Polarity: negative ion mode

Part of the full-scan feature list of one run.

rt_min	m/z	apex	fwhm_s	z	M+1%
0.71	386.938	1.8e2	4	-	-
0.71	503.903	1.1e2	2	-	-
0.72	272.957	5.9e2	4	-	-
0.72	500.918	2.8e2	3	-	-
0.72	288.935	2.7e2	4	1	24
0.72	502.916	2.0e2	3	-	-
0.72	273.960	1.9e2	4	-	-
0.72	174.955	1.4e2	5	-	-
0.72	388.938	1.3e2	3	-	-
0.72	616.898	9.7e1	3	-	-
0.72	387.940	9.1e1	4	-	-
0.72	615.897	7.8e1	3	-	-
0.72	617.886	6.5e1	3	-	-
0.73	114.987	3.1e2	5	-	-
0.73	402.917	1.7e2	4	1	38
0.73	501.916	1.5e2	3	-	-
0.73	160.976	9.9e1	5	-	-
0.73	614.894	9.9e1	3	-	-
0.73	116.986	6.6e1	3	-	-
0.73	532.874	6.2e1	3	-	-
0.75	159.981	1.2e2	5	-	-
0.76	242.940	6.3e2	2	-	-
0.76	158.976	5.7e2	6	-	-
0.77	215.045	1.7e2	4	-	-
0.78	296.880	1.3e3	2	-	-
0.78	380.842	1.0e3	2	-	-
0.78	464.803	8.6e2	2	-	-
0.78	548.763	8.2e2	2	-	-
0.78	632.723	7.0e2	3	-	-
0.78	716.687	6.6e2	2	-	-
0.78	800.647	5.9e2	2	-	-
0.78	884.610	4.6e2	3	-	-
0.78	550.761	4.4e2	2	-	-
0.78	212.921	4.4e2	3	-	-
0.78	886.613	3.6e2	2	-	-
0.78	634.723	3.6e2	2	-	-
0.78	382.843	3.6e2	2	-	-
0.78	968.569	3.3e2	2	-	-
0.78	298.881	3.3e2	3	-	-
0.78	112.985	1.2e2	3	-	-
0.79	890.568	5.8e2	2	-	-
0.79	974.529	4.2e2	2	-	-
0.79	1058.493	3.0e2	2	-	-
0.79	130.959	2.4e2	4	-	-
0.79	129.964	7.9e1	3	-	-
0.79	874.591	7.6e1	3	-	-
0.79	806.604	8.7e2	2	-	-
0.79	808.604	6.8e2	2	-	-
0.79	722.643	5.3e2	2	-	-
0.79	554.722	4.8e2	3	-	-
0.79	724.640	3.5e2	2	-	-
0.79	850.750	9.2e1	2	-	-
0.80	128.957	2.3e3	4	-	-
0.80	386.799	6.1e2	2	-	-
0.80	766.785	1.1e2	2	-	-
0.81	333.059	2.5e2	5	-	-
0.82	173.102	8.6e2	3	-	-
0.82	257.066	3.9e2	3	-	-
0.82	131.081	3.0e2	5	-	-
0.83	104.033	9.0e2	3	-	-
0.83	131.046	6.1e2	2	-	-
0.83	154.061	6.2e1	2	-	-
0.84	145.059	1.2e3	2	-	-
0.84	132.029	9.2e2	2	-	-
0.84	127.049	2.2e2	2	-	-
0.85	162.937	1.8e3	2	-	-
0.85	195.049	2.2e2	2	-	-
0.85	232.893	1.5e2	2	-	-
0.85	399.821	1.3e2	3	-	-
0.85	209.040	1.3e2	2	-	-
0.85	469.782	1.2e2	3	-	-
0.85	128.034	1.1e2	4	-	-
0.85	738.930	8.6e1	5	-	-
0.85	159.964	6.8e1	2	-	-
0.85	345.995	5.9e1	3	-	-
0.86	197.916	2.7e2	6	-	-
0.86	102.056	7.7e1	4	-	-
0.86	336.820	7.0e1	3	-	-
0.86	107.994	5.7e1	5	-	-
0.87	165.040	1.1e2	5	-	-
0.87	259.023	1.0e2	5	-	-
0.88	353.092	1.1e2	3	-	-
0.89	603.000	1.4e2	6	1	26
0.90	279.053	1.8e2	2	-	-
0.90	309.066	1.1e2	2	-	-
0.90	738.922	7.9e1	4	-	-
0.90	135.028	1.4e2	4	-	-
0.90	649.044	5.8e1	2	-	-
0.91	316.738	2.9e2	4	-	-
0.91	318.739	1.5e2	6	-	-
0.92	565.046	6.3e2	13	1	20
0.92	126.907	1.0e2	5	-	-
0.92	700.973	8.1e1	3	-	-
0.93	232.888	3.5e2	7	-	-
0.93	606.072	1.5e2	5	-	-
0.93	262.060	1.1e2	3	-	-
0.94	404.100	1.3e3	4	-	-
0.94	577.988	7.9e1	4	-	-
0.94	267.075	7.1e1	3	-	-
0.94	577.007	6.5e1	4	-	-
0.95	601.127	2.1e3	3	1	22
0.95	422.019	1.9e3	2	-	-
0.95	566.153	1.4e3	3	-	-
0.95	781.198	1.2e3	2	-	-
0.95	377.081	6.5e2	4	-	-
0.95	1161.262	5.8e2	2	-	-
0.95	440.085	5.6e2	2	-	-
0.95	242.077	4.7e2	2	-	-
0.95	943.248	4.7e2	2	-	-
0.95	819.146	4.3e2	3	-	-
0.95	683.221	4.3e2	2	1	32
0.95	175.024	4.1e2	2	-	-
0.95	424.023	3.5e2	2	-	-
0.95	209.065	3.5e2	3	-	-
0.95	539.136	3.1e2	3	-	-
0.95	1323.317	3.0e2	2	1	46
0.95	441.080	2.9e2	3	-	-
0.95	917.125	2.8e2	3	-	-
0.95	379.083	2.5e2	3	-	-
0.95	1503.379	2.0e2	2	-	-
0.95	1004.216	2.0e2	2	-	-
0.95	746.236	1.9e2	2	-	-
0.95	981.196	1.6e2	2	-	-
0.95	1079.176	1.2e2	3	-	-
0.95	340.050	1.2e2	2	-	-
0.95	557.948	1.1e2	3	-	-
0.95	821.149	1.1e2	3	-	-
0.95	913.264	1.1e2	3	-	-
0.95	166.976	9.4e1	2	-	-
0.95	679.187	9.1e1	2	-	-
0.95	741.143	8.8e1	3	-	-
0.95	517.138	7.6e1	2	-	-
0.96	503.160	5.4e2	2	1	19
0.96	337.076	4.9e2	2	1	13
0.96	423.031	3.3e2	2	-	-
0.96	189.004	2.2e2	3	-	-
0.96	179.054	2.0e2	4	-	-
0.96	737.060	1.7e2	4	-	-
0.96	643.169	1.4e2	3	-	-
0.96	760.070	1.3e2	3	-	-
0.96	920.104	1.1e2	3	-	-
0.96	341.106	8.7e2	4	1	23
0.96	540.050	2.5e2	3	-	-
0.96	115.003	2.1e2	9	-	-
0.96	323.029	7.6e1	4	-	-
0.98	133.013	3.0e2	8	1	8
0.99	368.816	7.0e1	3	-	-
1.00	577.973	5.8e1	3	-	-
1.01	232.886	2.2e2	5	-	-
1.01	194.933	7.2e1	5	-	-
1.01	566.053	9.4e1	7	1	42
1.08	376.039	9.6e1	9	-	-
1.16	503.160	2.3e2	6	-	-
1.20	344.034	6.5e1	8	-	-
1.27	493.951	9.2e1	14	1	23
1.29	565.042	8.0e1	9	-	-
1.31	424.026	2.2e2	2	-	-
1.31	423.029	2.2e2	3	-	-
1.31	819.011	1.3e2	3	-	-
1.31	781.227	5.7e1	3	-	-
1.34	337.079	1.1e2	5	-	-
1.35	759.012	1.1e2	4	-	-
1.35	1152.006	9.7e1	5	-	-
1.36	1154.007	5.6e1	9	-	-
1.38	755.013	2.0e3	25	1	27
1.38	1152.023	8.8e1	6	-	-
1.39	771.972	1.4e2	8	1	42
1.39	759.002	9.7e1	4	-	-
1.39	1129.012	9.5e1	8	-	-
1.39	362.030	9.0e1	10	-	-
1.39	1133.024	5.8e1	10	-	-
1.40	358.475	2.9e2	7	-	-
1.40	358.595	2.8e2	6	-	-
1.40	690.019	1.1e2	12	1	40
1.40	248.848	6.7e1	13	-	-
1.40	1134.001	6.1e1	6	-	-
1.41	771.963	1.1e2	5	-	-
1.41	759.017	9.0e1	10	-	-
1.41	637.101	8.3e1	6	-	-
1.41	1422.147	6.1e1	6	-	-
1.42	357.994	3.4e3	14	-	-
1.42	361.038	1.9e2	15	-	-
1.45	1024.144	1.3e3	9	1	38
1.45	1421.140	1.2e2	9	-	-
1.45	719.045	1.0e2	5	-	-
1.45	254.079	5.9e1	4	-	-
1.46	1027.142	1.5e2	10	-	-
1.46	665.109	1.5e2	7	-	-
1.46	1077.051	6.9e1	6	-	-
1.47	306.075	2.8e2	7	-	-
1.47	703.066	1.4e2	9	-	-
1.47	457.963	7.7e1	7	-	-
1.47	666.090	7.6e1	8	1	59
1.47	1690.252	6.1e1	6	-	-
1.48	718.039	1.8e2	11	-	-
1.48	456.948	1.2e2	16	-	-
1.48	272.088	9.9e1	8	-	-
1.48	1028.127	9.1e1	5	-	-
1.48	815.981	7.4e1	8	-	-
1.51	457.957	6.7e1	3	-	-
